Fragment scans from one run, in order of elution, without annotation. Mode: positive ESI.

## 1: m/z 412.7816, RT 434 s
388.8862[0.448]
381.7787[0.540]
370.8868[0.503]
366.3797[0.873]
352.8716[0.515]
339.2278[1.000]
337.2044[0.830]
330.8983[0.461]
321.2185[0.552]
319.1955[0.903]
313.2043[0.576]
294.9148[0.430]
284.1279[0.418]
239.2357[0.400]

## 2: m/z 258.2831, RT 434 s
252.9582[0.343]
236.9563[0.934]
224.1127[0.392]
219.7928[0.349]
218.9352[0.783]
216.9276[0.512]
200.9256[1.000]
199.9995[0.440]
199.9365[0.361]
198.9197[0.422]
191.9416[0.512]
181.0308[0.337]
173.9308[0.392]
129.9849[0.331]

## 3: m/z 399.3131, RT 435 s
399.3134[1.000]
352.3597[0.040]
339.2324[0.046]
336.8987[0.044]
319.1979[0.043]
317.2028[0.045]
314.8783[0.043]
313.2054[0.043]
305.2275[0.042]
299.1935[0.038]
295.2066[0.039]
260.9053[0.047]
236.9724[0.042]
187.9917[0.044]

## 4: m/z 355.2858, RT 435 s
355.2872[1.000]
313.0269[0.435]
312.9079[0.786]
300.9147[0.420]
295.1899[0.481]
294.9052[0.611]
289.0570[0.611]
276.8977[0.626]
266.0612[0.542]
194.9199[0.466]
176.0316[0.534]
109.1044[0.435]
98.9855[0.527]
95.0844[0.458]

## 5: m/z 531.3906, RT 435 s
531.3901[1.000]
467.1830[0.268]
459.8817[0.268]
457.1586[0.255]
453.9642[0.260]
453.1801[0.247]
447.8281[0.272]
424.5085[0.247]
392.8865[0.298]
364.9059[0.272]
260.1537[0.255]
249.1373[0.289]
207.0079[0.272]
157.1089[0.264]

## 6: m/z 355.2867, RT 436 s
355.2870[1.000]
312.9135[0.253]
299.8999[0.274]
294.8988[0.262]
286.1207[0.325]
265.1206[0.232]
255.8668[0.245]
240.9132[0.190]
222.9077[0.350]
194.9158[0.232]
184.0693[0.426]
173.0815[0.232]
172.0018[0.249]
149.0988[0.190]

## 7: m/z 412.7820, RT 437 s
388.9017[0.407]
381.2830[0.555]
372.8945[0.325]
370.8822[0.354]
364.2979[0.330]
357.2294[0.378]
352.8752[0.321]
337.2048[0.612]
320.2121[0.321]
319.1935[1.000]
313.2054[0.407]
274.1662[0.316]
272.1532[0.330]
258.2120[0.349]

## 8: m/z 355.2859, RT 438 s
355.2858[1.000]
338.3724[0.270]
330.9454[0.248]
312.9207[0.336]
307.1952[0.305]
280.3098[0.243]
270.8840[0.385]
258.9097[0.292]
254.9222[0.243]
239.8979[0.288]
216.8991[0.296]
215.0302[0.243]
209.0747[0.270]
184.0747[0.646]

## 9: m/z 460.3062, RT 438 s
460.3076[1.000]
458.4294[0.290]
416.2213[0.179]
406.9110[0.153]
400.7918[0.158]
392.7839[0.208]
382.9267[0.147]
367.3622[0.176]
347.1452[0.187]
325.3122[0.189]
314.2112[0.150]
177.1106[0.166]
175.1548[0.189]
156.1425[0.155]

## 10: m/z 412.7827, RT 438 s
411.2421[0.321]
385.8844[0.282]
372.8948[0.342]
372.2719[0.286]
370.8888[0.355]
357.2367[0.389]
352.8776[0.338]
349.2249[0.286]
339.2253[0.470]
337.2104[1.000]
328.9354[0.295]
321.2202[0.295]
319.1981[0.573]
301.1490[0.278]

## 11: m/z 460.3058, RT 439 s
460.3060[1.000]
458.4284[0.751]
458.3167[0.218]
438.2367[0.225]
415.2149[0.248]
404.7140[0.221]
379.1870[0.215]
363.2351[0.235]
362.1755[0.201]
325.3430[0.198]
319.2157[0.205]
303.2211[0.221]
233.9795[0.221]
174.1527[0.312]

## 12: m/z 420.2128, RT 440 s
415.1968[0.345]
379.1932[0.345]
339.2345[0.457]
328.3978[0.305]
313.2148[0.848]
299.1249[0.350]
258.0425[0.315]
198.9715[0.487]
184.0750[0.452]
154.9345[0.487]
136.9247[1.000]
135.1186[0.325]
125.0032[0.320]
111.1176[0.305]

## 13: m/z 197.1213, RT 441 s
176.9771[0.469]
174.9747[1.000]
172.0462[0.291]
161.9577[0.275]
159.1008[0.342]
156.9664[0.388]
153.0223[0.265]
152.9460[0.260]
152.1152[0.322]
138.9540[0.439]
134.9415[0.362]
131.0042[0.301]
121.0300[0.347]
110.0105[0.291]

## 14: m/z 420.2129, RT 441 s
386.8663[0.743]
378.2211[0.584]
369.3369[0.593]
351.2212[0.540]
335.8730[0.620]
333.2375[0.602]
321.2150[0.717]
299.2316[1.000]
273.0239[0.575]
226.9161[0.504]
190.9503[0.682]
154.9315[1.000]
136.9291[0.912]
97.9921[0.540]

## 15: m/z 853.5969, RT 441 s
853.5908[1.000]
814.6357[0.318]
781.5778[0.291]
768.5719[0.279]
678.9356[0.296]
663.2319[0.313]
644.0450[0.330]
502.3459[0.279]
492.2979[0.357]
475.2097[0.307]
391.7748[0.268]
313.1925[0.268]
184.0759[0.643]
147.0983[0.279]

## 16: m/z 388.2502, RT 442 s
371.8733[0.566]
359.8672[0.549]
356.0228[0.593]
334.9072[0.522]
327.8931[0.672]
314.8677[0.558]
269.9252[0.593]
216.1026[0.558]
176.1037[0.496]
149.0284[1.000]
121.1088[0.611]
113.0200[0.602]
111.1113[0.522]
95.0864[0.549]

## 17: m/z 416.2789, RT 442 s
416.2789[1.000]
414.2732[0.356]
413.7766[0.313]
408.3253[0.241]
397.1981[0.248]
393.2890[0.216]
378.7882[0.295]
343.1938[0.457]
342.8783[0.216]
300.9179[0.234]
282.1688[0.230]
243.1424[0.295]
180.9585[0.263]
135.1242[0.212]

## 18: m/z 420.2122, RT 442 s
365.3775[0.426]
349.2232[0.395]
334.9072[0.438]
333.9063[0.420]
313.2242[0.401]
298.1825[0.426]
213.9314[0.432]
202.8909[0.444]
197.0764[0.414]
174.9928[0.475]
163.0156[0.475]
154.9347[0.815]
136.9204[1.000]
86.1026[0.488]

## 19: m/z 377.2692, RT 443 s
346.8635[0.259]
331.3909[0.299]
330.9273[0.438]
314.9101[0.362]
312.9129[1.000]
302.8470[0.312]
291.9028[0.254]
281.8814[0.299]
278.8955[0.303]
276.8888[0.544]
274.8927[0.259]
273.8961[0.250]
216.9254[0.295]
192.8858[0.250]

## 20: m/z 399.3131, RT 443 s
399.3122[1.000]
361.8936[0.121]
357.2179[0.134]
352.3620[0.128]
337.2158[0.134]
336.8987[0.121]
331.2160[0.170]
313.2057[0.217]
311.3777[0.155]
308.8803[0.117]
216.9108[0.155]
117.0370[0.134]
111.1176[0.121]
104.1032[0.117]

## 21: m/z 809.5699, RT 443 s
809.5718[0.626]
807.5717[0.150]
751.5137[0.127]
739.5720[0.194]
730.1093[0.169]
724.7684[0.127]
679.0238[0.194]
659.7206[0.122]
656.6826[0.159]
628.5379[0.127]
625.5478[0.134]
548.8323[0.150]
210.1120[0.129]
184.0744[1.000]

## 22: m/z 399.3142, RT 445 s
394.0708[0.444]
387.2813[0.481]
351.2895[0.496]
338.8815[0.436]
331.2162[0.804]
321.2125[0.488]
320.8875[0.714]
319.1979[0.459]
313.2096[1.000]
311.2970[0.526]
297.8974[0.481]
204.0492[0.474]
184.0737[0.451]
150.0481[0.459]

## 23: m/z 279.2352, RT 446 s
240.8977[0.529]
239.1587[0.370]
218.9321[0.824]
212.9108[0.471]
201.9113[0.697]
198.9219[0.370]
194.1039[0.462]
173.9650[0.471]
169.9641[0.403]
165.9047[0.496]
160.9942[0.428]
123.0836[1.000]
119.0545[0.529]
95.0825[0.462]

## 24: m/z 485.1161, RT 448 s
485.1207[1.000]
465.2407[0.648]
464.3439[0.541]
449.2528[0.532]
429.9962[0.585]
382.9773[0.595]
380.0696[0.541]
315.6628[0.631]
280.1599[0.577]
274.1926[0.496]
264.2625[0.577]
257.1897[0.541]
248.9488[0.694]
184.0774[0.522]

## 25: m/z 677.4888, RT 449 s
677.4875[1.000]
631.4552[0.072]
590.3044[0.067]
486.2581[0.072]
409.1663[0.078]
406.8748[0.066]
322.8529[0.076]
264.2658[0.066]
251.1360[0.070]
195.0644[0.071]
193.0682[0.073]
184.0755[0.067]
144.0774[0.066]
134.0875[0.071]

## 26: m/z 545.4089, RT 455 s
545.4080[1.000]
541.9536[0.043]
449.8815[0.042]
406.2609[0.043]
385.2846[0.045]
378.2792[0.040]
357.8577[0.054]
349.2249[0.034]
343.1963[0.035]
217.0075[0.034]
211.0853[0.036]
181.1942[0.045]
146.9897[0.034]
127.0407[0.043]

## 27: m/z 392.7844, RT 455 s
371.9308[0.282]
371.7658[0.263]
363.9296[0.271]
363.2768[0.325]
357.2315[0.400]
339.2213[1.000]
331.2822[0.349]
331.2214[0.431]
330.9355[0.416]
327.2556[0.271]
321.2224[0.325]
319.1956[0.278]
295.1942[0.537]
181.0871[0.267]

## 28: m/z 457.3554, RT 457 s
457.3550[1.000]
354.8784[0.019]
331.2193[0.103]
317.2063[0.023]
314.2129[0.024]
313.2094[0.091]
295.1967[0.090]
254.0586[0.023]
166.0612[0.018]
144.9267[0.017]
135.1173[0.017]
133.0386[0.017]
131.0012[0.025]
111.1176[0.017]

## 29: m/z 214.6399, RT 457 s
208.0572[0.233]
189.0465[0.200]
186.0919[0.242]
184.1125[0.293]
182.1223[0.354]
149.0308[0.335]
146.9101[0.256]
140.9579[0.260]
136.9440[0.251]
131.0037[0.582]
128.9862[0.246]
98.0611[0.237]
96.9272[0.284]
95.0844[1.000]

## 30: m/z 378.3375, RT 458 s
378.3398[0.450]
349.2234[0.406]
342.0175[0.467]
331.2231[1.000]
330.9092[0.355]
329.2046[0.567]
313.2081[0.528]
311.1926[0.717]
295.1981[0.539]
252.9433[0.400]
223.0538[0.572]
149.0155[0.522]
131.0022[0.600]
121.0344[0.355]

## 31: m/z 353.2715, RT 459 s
332.2181[0.268]
331.2284[0.469]
314.2141[0.254]
313.2095[0.983]
311.1846[0.209]
296.2026[0.311]
295.1984[0.229]
263.0572[0.206]
227.0480[0.192]
168.0392[0.203]
134.9957[0.280]
131.0021[1.000]
114.0264[0.396]
113.0306[0.186]

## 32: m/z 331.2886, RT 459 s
295.2036[0.176]
260.9279[0.165]
187.1673[0.157]
179.1764[0.157]
149.0575[0.144]
137.1322[0.163]
123.1175[0.152]
119.0892[0.315]
117.0919[0.147]
111.1146[0.251]
109.1027[0.909]
97.1036[0.152]
96.0885[0.179]
95.0862[1.000]

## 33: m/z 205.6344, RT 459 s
172.0253[0.162]
153.0001[0.173]
151.0199[0.167]
149.0143[0.763]
148.1138[0.188]
134.9939[0.162]
134.0345[0.157]
132.0031[0.258]
131.0034[1.000]
112.9922[0.745]
109.1002[0.191]
100.9947[0.268]
98.9756[0.283]
95.0905[0.165]

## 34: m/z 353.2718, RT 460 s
334.2083[0.290]
332.2238[0.509]
331.2195[0.462]
313.2130[0.570]
296.1979[0.341]
295.1995[0.545]
224.0577[0.280]
223.0497[0.416]
167.0299[0.258]
149.1450[0.247]
149.0096[0.473]
131.0019[1.000]
112.0279[0.405]
109.1030[0.330]

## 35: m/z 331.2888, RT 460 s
313.2781[0.593]
265.1886[0.419]
194.9282[0.372]
186.0321[0.349]
165.1627[0.349]
145.1017[0.448]
123.1202[0.448]
122.1052[0.372]
109.1013[1.000]
107.0854[0.349]
103.9834[0.419]
103.0782[0.349]
95.0854[0.395]
93.0718[0.401]

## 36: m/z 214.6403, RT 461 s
175.9736[0.280]
174.9902[0.274]
171.0947[0.338]
167.0304[0.490]
156.9592[0.414]
149.0100[0.803]
134.9993[0.408]
131.0013[1.000]
126.9824[0.325]
116.9868[0.516]
109.0981[0.357]
100.9915[0.923]
98.9796[0.382]
97.9921[0.357]

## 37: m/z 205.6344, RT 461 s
199.0651[0.182]
178.9855[0.194]
174.1251[0.170]
150.0164[0.239]
149.0123[0.288]
148.0993[0.179]
132.9996[0.197]
132.0054[0.185]
131.0027[1.000]
112.9925[0.336]
109.1044[0.167]
100.9909[0.309]
98.9751[0.279]
95.0902[0.218]

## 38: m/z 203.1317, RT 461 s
196.9870[0.265]
188.1527[0.265]
186.0973[0.201]
180.9880[0.201]
167.0243[0.475]
160.9718[0.237]
149.0150[0.763]
131.0011[1.000]
119.0827[0.215]
112.9893[0.260]
110.9749[0.196]
100.9923[0.279]
97.9895[0.475]
95.0924[0.283]

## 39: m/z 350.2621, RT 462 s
313.2700[0.412]
313.2012[0.427]
299.1834[0.434]
296.2026[0.412]
268.9223[0.463]
231.1473[1.000]
223.0510[0.713]
203.1376[0.463]
195.9103[0.456]
185.1239[0.566]
134.9461[0.471]
131.0012[0.574]
112.0293[0.507]
109.0981[0.456]

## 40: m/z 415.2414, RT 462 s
413.3291[0.307]
343.2010[0.262]
340.2283[0.190]
335.2146[0.131]
331.2177[0.702]
323.2192[0.124]
321.2148[0.124]
319.2157[0.135]
314.2121[0.244]
313.2079[1.000]
295.1980[0.594]
261.1722[0.149]
131.0003[0.124]
112.9947[0.224]

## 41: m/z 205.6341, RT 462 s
194.9171[0.459]
181.9585[0.487]
170.9645[0.541]
167.0269[0.595]
152.1053[0.532]
150.9539[0.504]
149.0084[0.631]
131.0037[1.000]
126.9398[0.676]
118.9654[0.514]
112.9901[0.910]
109.1023[0.585]
105.0088[0.496]
94.0741[0.496]

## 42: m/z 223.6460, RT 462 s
194.9893[0.292]
192.9410[0.284]
189.0656[0.250]
180.9540[0.309]
170.9662[0.292]
162.9430[0.220]
158.9680[0.233]
149.0142[0.530]
134.9435[0.475]
131.0023[1.000]
112.9916[0.551]
107.0828[0.250]
101.9498[0.695]
95.0844[0.267]

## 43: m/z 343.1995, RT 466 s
343.1986[1.000]
300.9037[0.493]
299.1490[0.458]
267.9278[0.472]
250.1970[0.444]
244.9332[0.408]
224.9000[0.423]
191.0521[0.408]
171.0374[0.479]
169.0288[0.493]
167.0474[0.430]
165.8842[0.493]
141.0194[0.458]
105.0700[0.423]

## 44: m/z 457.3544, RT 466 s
457.3555[1.000]
396.0091[0.204]
379.0602[0.202]
359.0505[0.319]
345.2181[0.260]
343.2055[0.185]
339.2956[0.289]
331.2223[0.233]
313.1361[0.179]
310.9143[0.185]
295.1888[0.230]
281.1001[0.193]
211.1084[0.196]
187.1195[0.199]

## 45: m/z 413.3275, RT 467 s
413.3279[1.000]
369.8803[0.124]
350.8868[0.151]
345.2095[0.134]
343.1982[0.130]
338.2188[0.134]
337.2033[0.189]
321.2707[0.132]
295.1994[0.353]
184.0734[0.185]
163.0156[0.198]
150.0310[0.143]
125.0025[0.315]
104.1104[0.122]

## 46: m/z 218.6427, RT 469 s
175.0587[0.300]
171.0348[0.295]
167.0243[0.610]
165.0548[0.274]
149.0146[0.984]
135.1219[0.300]
133.0662[0.242]
131.0035[0.863]
117.0715[0.300]
113.9996[0.316]
112.9968[0.342]
110.9728[0.332]
98.9763[1.000]
95.0864[0.321]

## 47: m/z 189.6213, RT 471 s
173.0186[0.528]
162.9369[0.463]
161.9527[0.528]
158.9578[0.389]
152.9632[0.537]
149.1164[1.000]
147.9322[0.407]
146.0838[0.621]
144.0846[0.435]
137.0465[0.611]
134.0967[0.352]
133.1052[0.509]
121.0234[0.333]
116.9316[0.389]

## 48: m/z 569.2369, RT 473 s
569.2376[1.000]
538.8354[0.078]
525.3718[0.091]
507.3094[0.074]
500.3540[0.070]
421.8024[0.072]
341.1899[0.069]
339.2236[0.076]
322.8672[0.117]
301.2144[0.081]
261.1658[0.078]
150.0604[0.073]
146.9801[0.079]
104.1073[0.080]

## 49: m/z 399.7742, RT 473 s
397.3449[0.488]
386.7958[0.520]
380.2481[0.473]
378.2985[0.473]
370.8838[0.457]
369.7654[0.550]
341.2367[0.566]
339.2231[0.752]
331.2206[1.000]
312.3864[0.520]
295.1969[0.481]
286.8753[0.465]
276.7889[0.535]
161.1306[0.473]

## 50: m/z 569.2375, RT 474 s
569.2362[1.000]
526.3611[0.057]
525.3252[0.085]
490.8286[0.052]
454.8652[0.051]
386.8389[0.051]
379.2862[0.053]
371.2940[0.052]
360.8910[0.052]
331.2183[0.078]
270.1803[0.068]
246.9588[0.060]
171.0686[0.052]
119.0849[0.052]

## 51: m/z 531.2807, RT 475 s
511.3293[0.047]
505.3256[0.047]
421.1855[0.049]
384.8647[0.065]
335.8511[0.070]
300.9175[0.050]
264.1343[0.079]
263.1315[0.120]
156.0679[0.049]
133.0659[0.187]
129.0563[0.071]
120.0913[0.069]
119.0870[1.000]
118.0758[0.051]

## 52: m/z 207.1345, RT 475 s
193.1318[0.124]
192.9549[0.365]
184.9615[1.000]
162.9775[0.453]
158.9678[0.372]
156.9393[0.467]
143.9962[0.212]
140.9626[0.255]
134.9415[0.161]
131.0012[0.350]
125.9908[0.343]
115.0070[0.153]

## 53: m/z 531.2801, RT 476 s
361.9618[0.080]
354.8746[0.091]
324.8980[0.111]
316.8803[0.088]
263.1362[0.248]
263.0604[0.081]
174.1540[0.084]
139.0388[0.077]
135.0868[0.082]
133.0665[0.125]
120.0934[0.293]
119.0867[1.000]
115.0518[0.080]
111.0452[0.084]

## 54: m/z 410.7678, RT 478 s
392.7800[0.250]
361.2077[0.227]
357.2365[0.247]
351.2063[0.220]
345.2034[0.247]
344.2095[0.530]
343.1984[1.000]
339.2269[0.444]
338.2260[0.388]
337.2091[0.484]
321.2196[0.220]
319.2021[0.493]
307.2091[0.220]
225.0821[0.224]

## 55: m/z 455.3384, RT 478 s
455.3400[1.000]
453.3253[0.107]
402.8943[0.065]
399.8481[0.062]
396.9126[0.059]
396.8531[0.066]
366.8627[0.061]
361.2276[0.076]
360.8759[0.075]
330.9164[0.059]
267.9278[0.072]
226.9101[0.059]
169.0340[0.059]
163.0207[0.084]

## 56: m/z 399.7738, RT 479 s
389.7920[0.320]
340.2242[0.640]
339.2246[1.000]
337.2093[0.650]
336.1576[0.320]
331.2211[0.595]
327.2231[0.415]
322.2165[0.360]
321.2163[0.775]
317.2028[0.520]
313.2084[0.525]
293.1964[0.325]
262.9216[0.550]
206.9392[0.370]

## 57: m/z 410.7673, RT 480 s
383.9438[0.168]
361.2089[0.242]
344.2036[0.274]
343.1963[1.000]
337.2061[0.522]
331.2204[0.190]
322.2167[0.174]
321.2115[0.156]
319.2024[0.358]
313.2061[0.230]
268.1559[0.164]
174.9797[0.150]
148.1187[0.190]
147.1184[0.348]

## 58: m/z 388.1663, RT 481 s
365.6608[0.113]
365.1487[0.166]
356.1354[0.088]
331.2152[0.169]
313.2101[0.182]
280.0799[0.087]
244.1458[0.098]
210.9667[0.087]
162.1363[0.092]
148.1238[0.085]
147.1180[1.000]
109.1023[0.081]
107.0808[0.084]
91.0489[0.088]

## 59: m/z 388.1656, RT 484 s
386.3576[0.776]
371.0448[0.682]
365.6591[0.835]
363.2104[0.753]
360.8797[0.670]
356.1542[0.682]
354.8971[0.659]
339.2181[1.000]
333.2411[0.659]
328.9030[0.706]
327.8895[0.718]
303.1899[0.670]
295.1895[0.682]
148.1366[0.706]

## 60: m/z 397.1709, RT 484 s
389.2358[0.723]
365.1436[0.643]
339.2261[1.000]
337.2093[0.893]
331.2166[0.884]
321.2104[0.777]
314.2076[0.661]
295.1997[0.982]
264.1784[0.643]
245.9091[0.634]
189.1641[0.581]
155.1468[0.696]
147.1191[0.875]
96.0865[0.643]

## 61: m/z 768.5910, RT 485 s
768.5891[0.186]
766.5551[0.062]
766.5443[0.060]
710.5562[0.067]
710.5057[0.069]
709.5220[0.161]
707.5262[0.077]
707.4885[0.064]
628.5374[0.050]
627.5427[0.105]
604.5571[0.055]
585.5385[0.056]
184.0753[1.000]
164.0089[0.062]

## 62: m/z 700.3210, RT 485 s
661.3055[0.203]
661.1348[0.054]
660.3795[0.063]
660.2966[0.463]
659.2958[1.000]
623.3496[0.049]
606.8935[0.055]
586.1293[0.054]
345.2493[0.062]
265.2599[0.054]
184.0711[0.092]
165.1647[0.052]
146.9849[0.052]
121.1045[0.061]

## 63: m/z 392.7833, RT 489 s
365.2862[0.349]
345.2086[0.325]
339.2261[0.367]
331.2213[0.530]
330.8911[0.398]
321.2159[0.850]
319.2122[0.392]
313.2053[1.000]
303.1774[0.482]
301.0003[0.325]
285.1728[0.458]
149.0246[0.500]
109.1023[0.367]
104.1032[0.355]

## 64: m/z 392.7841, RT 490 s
374.1873[0.257]
360.2523[0.304]
339.2243[1.000]
331.2226[0.245]
330.9345[0.229]
330.8839[0.249]
322.2079[0.241]
313.2093[0.458]
303.1858[0.427]
285.1779[0.237]
274.9181[0.257]
259.1755[0.261]
163.0182[0.245]
149.0239[0.237]

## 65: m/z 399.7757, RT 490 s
380.7877[0.324]
357.2353[0.573]
341.2560[0.293]
339.2285[1.000]
331.2173[0.440]
327.2123[0.307]
321.2147[0.369]
295.1972[0.618]
262.9233[0.284]
252.1462[0.307]
246.9870[0.298]
197.0848[0.298]
181.0522[0.302]
111.1217[0.351]

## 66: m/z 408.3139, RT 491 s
406.4695[0.292]
343.1954[0.801]
279.2213[0.390]
251.1800[0.424]
250.1810[1.000]
248.1677[0.360]
192.1410[0.432]
184.0726[0.390]
184.0072[0.288]
178.1193[0.915]
161.1331[0.305]
136.9324[0.335]
135.0039[0.424]
125.0002[0.483]

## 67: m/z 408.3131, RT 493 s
343.1996[1.000]
331.2258[0.375]
317.2169[0.402]
313.2102[0.482]
271.1560[0.303]
264.2701[0.428]
253.1174[0.513]
213.0561[0.290]
206.1497[0.460]
202.0640[0.357]
163.0190[0.464]
151.1520[0.348]
124.9987[0.487]
95.0786[0.317]

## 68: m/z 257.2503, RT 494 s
236.9479[0.963]
235.9410[0.468]
234.9425[0.395]
230.0477[0.449]
216.9327[0.542]
198.9198[1.000]
185.0860[0.459]
170.9593[0.358]
154.9411[0.358]
154.1222[0.431]
152.9533[0.367]
137.1211[0.404]
134.9369[0.477]
122.1030[0.477]

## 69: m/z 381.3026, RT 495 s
359.2407[0.469]
342.2380[0.339]
331.2255[0.312]
323.2309[0.318]
313.2051[0.479]
223.0520[0.490]
207.0981[0.333]
194.9866[0.359]
191.0576[0.323]
158.1934[0.292]
150.0140[0.396]
131.0001[0.292]
112.0257[1.000]
103.0217[0.349]

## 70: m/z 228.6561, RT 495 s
227.1470[0.254]
190.0466[0.386]
182.9397[0.312]
173.9361[0.376]
167.0243[0.550]
149.0124[0.376]
135.1219[0.339]
131.0019[1.000]
112.9925[0.238]
109.1044[0.286]
100.9875[0.286]
100.9515[0.228]
98.9796[0.265]
97.9684[0.243]

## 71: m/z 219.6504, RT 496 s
174.0778[0.103]
167.0269[0.115]
162.9369[0.099]
150.0310[0.109]
149.0127[0.379]
133.0340[0.200]
131.0030[1.000]
114.9963[0.208]
113.9954[0.101]
112.9912[0.221]
110.0105[0.097]
109.0379[0.136]
98.9710[0.120]
93.0711[0.097]

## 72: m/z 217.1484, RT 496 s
200.1955[0.164]
194.9532[0.090]
178.0787[0.070]
177.9857[0.053]
174.9323[0.177]
155.0006[0.174]
149.0143[0.331]
131.0262[0.057]
131.0027[1.000]
116.9854[0.187]
112.9917[0.211]
100.9915[0.217]
98.9755[0.455]
95.0857[0.278]

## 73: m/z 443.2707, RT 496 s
395.3321[0.102]
378.2696[0.091]
377.2640[0.121]
363.2460[0.112]
360.2541[0.363]
359.2509[1.000]
342.2383[0.222]
341.2409[0.938]
335.1913[0.088]
324.2327[0.195]
323.2294[0.878]
279.1581[0.094]
159.0054[0.088]
131.0090[0.096]

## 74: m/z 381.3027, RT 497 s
359.2493[0.382]
341.2419[0.886]
339.2296[0.314]
323.2337[0.236]
313.1985[0.229]
223.0562[0.300]
155.1791[0.229]
149.0137[0.357]
134.9960[0.218]
131.0029[0.689]
114.0262[0.229]
112.0291[1.000]
103.0217[0.432]
88.0208[0.211]

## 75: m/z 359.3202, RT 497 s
357.2347[0.221]
342.3120[0.255]
332.2319[0.217]
243.2324[0.210]
162.9750[0.221]
146.1247[0.236]
125.1372[0.217]
110.1045[0.229]
109.1033[0.532]
109.0815[0.251]
108.0902[0.217]
107.0972[0.266]
95.0857[1.000]
93.0692[0.229]

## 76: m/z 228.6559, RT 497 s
223.1039[0.333]
212.9341[0.382]
209.0805[0.412]
193.0350[0.333]
187.1086[0.339]
181.1674[0.412]
180.9451[0.376]
167.0324[0.358]
135.1173[0.497]
131.0031[1.000]
115.0262[0.370]
112.9904[0.442]
97.1036[0.327]
95.0883[0.345]

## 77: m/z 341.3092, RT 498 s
339.2284[1.000]
322.2167[0.199]
302.1789[0.230]
283.1559[0.246]
280.1532[0.215]
255.1320[0.223]
224.9119[0.215]
207.1024[0.211]
203.0610[0.215]
175.9973[0.219]
136.0419[0.215]
132.9583[0.195]
128.9907[0.227]
101.0776[0.199]

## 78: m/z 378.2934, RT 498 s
378.2946[0.250]
359.2516[0.737]
345.2271[0.362]
341.3185[0.457]
341.2352[0.461]
339.2204[0.422]
321.2043[0.263]
302.7154[0.259]
276.8910[0.448]
245.1573[1.000]
245.0609[0.315]
223.0556[0.461]
190.0136[0.271]
112.0302[0.879]

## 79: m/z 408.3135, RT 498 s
358.2398[0.220]
357.2365[0.314]
343.2039[0.291]
340.2325[0.331]
339.2259[1.000]
322.2184[0.276]
321.2162[0.589]
250.1816[0.285]
236.1795[0.125]
184.0741[0.441]
163.0182[0.121]
124.9993[0.222]
118.9242[0.139]
112.0278[0.145]

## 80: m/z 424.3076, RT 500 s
365.2254[0.513]
341.2083[0.363]
339.2263[1.000]
338.2224[0.394]
322.2182[0.519]
321.2165[0.500]
286.1173[0.387]
279.2180[0.406]
262.2540[0.406]
203.1802[0.350]
200.0069[0.406]
162.9500[0.406]
162.0793[0.450]
155.0113[0.381]

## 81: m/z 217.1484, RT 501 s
199.9928[0.103]
178.0017[0.108]
176.9835[0.050]
176.9332[0.126]
162.1249[0.121]
149.0165[0.270]
132.8390[0.073]
131.0627[0.058]
131.0025[1.000]
125.9372[0.134]
112.9946[0.126]
100.9895[0.108]
98.9737[0.136]
95.0873[0.161]

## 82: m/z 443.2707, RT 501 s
415.2961[0.099]
377.2664[0.103]
360.2581[0.304]
359.3722[0.098]
359.2491[0.938]
342.2444[0.268]
341.2414[1.000]
327.2303[0.089]
323.2307[0.655]
206.0898[0.097]
199.0258[0.084]
162.9505[0.086]
137.0168[0.082]
123.0461[0.082]

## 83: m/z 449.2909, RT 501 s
382.2995[0.492]
381.3035[1.000]
346.2411[0.244]
345.2530[0.213]
342.2347[0.213]
339.1490[0.244]
337.1545[0.194]
330.2574[0.221]
329.2441[0.527]
311.0056[0.256]
300.8899[0.221]
231.1024[0.213]
221.1936[0.202]
195.9716[0.198]

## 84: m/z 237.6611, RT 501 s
209.0920[0.082]
180.1750[0.120]
167.0231[0.167]
151.1472[0.076]
149.0127[0.371]
137.1304[0.095]
133.0340[0.091]
131.1516[0.077]
131.0025[1.000]
112.9920[0.249]
109.1013[0.082]
100.9915[0.120]
99.0747[0.088]
95.0883[0.082]

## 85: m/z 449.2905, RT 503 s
397.7774[0.245]
397.2616[0.259]
382.2990[0.459]
381.2979[1.000]
361.7535[0.259]
359.2558[0.250]
345.2326[0.386]
323.2303[0.268]
283.1291[0.218]
269.1377[0.273]
197.0848[0.273]
181.0790[0.245]
166.0637[0.223]
138.0292[0.236]

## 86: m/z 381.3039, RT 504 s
360.2498[0.386]
359.2534[0.662]
343.2479[0.309]
341.2425[1.000]
325.2245[0.382]
324.2303[0.362]
245.1513[0.304]
244.1303[0.295]
223.0494[0.483]
150.0188[0.338]
149.0154[0.449]
113.0285[0.280]
103.0277[0.647]
95.0864[0.290]

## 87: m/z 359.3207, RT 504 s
341.3056[0.162]
315.1891[0.111]
267.2745[0.153]
215.2170[0.109]
137.1333[0.276]
123.1179[0.382]
121.1016[0.173]
111.1166[0.204]
110.1056[0.106]
109.1031[0.923]
97.1045[0.303]
96.0883[0.142]
95.0869[1.000]
93.0718[0.281]

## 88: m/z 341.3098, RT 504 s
341.3075[0.302]
330.9273[0.272]
235.1117[0.302]
163.1529[0.344]
135.1168[0.292]
123.1197[0.349]
117.0916[0.467]
109.1029[1.000]
107.0828[0.282]
103.0760[0.313]
101.0615[0.349]
97.1049[0.554]
95.0877[0.277]
93.0692[0.256]

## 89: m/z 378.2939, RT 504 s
378.2931[0.407]
359.2543[0.340]
342.2442[0.137]
341.3073[0.214]
341.2415[0.714]
323.2303[0.268]
249.2606[0.127]
245.1611[1.000]
224.0593[0.140]
223.0513[0.765]
149.0131[0.190]
131.0027[0.440]
121.0352[0.121]
112.0282[0.419]

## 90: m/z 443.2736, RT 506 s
377.2598[0.145]
359.2511[0.580]
342.2372[0.260]
341.4178[0.120]
341.2404[1.000]
323.2279[0.458]
238.9772[0.110]
228.1319[0.146]
189.1669[0.114]
176.9941[0.116]
173.0422[0.137]
148.1259[0.133]
137.0163[0.150]
95.0876[0.120]

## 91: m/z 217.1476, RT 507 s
215.1644[0.279]
212.1101[0.357]
203.0582[0.246]
184.1368[0.346]
149.0138[0.313]
131.0018[1.000]
112.9883[0.547]
112.8424[0.262]

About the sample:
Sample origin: Homo sapiens
Instrument: maXis
Sample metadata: method: Bruker maXis qTOF, positive mode, LC-MS/MS; clinical group: cystic fibrosis; material: sputum; extract: ethyl acetate then methanol
Study: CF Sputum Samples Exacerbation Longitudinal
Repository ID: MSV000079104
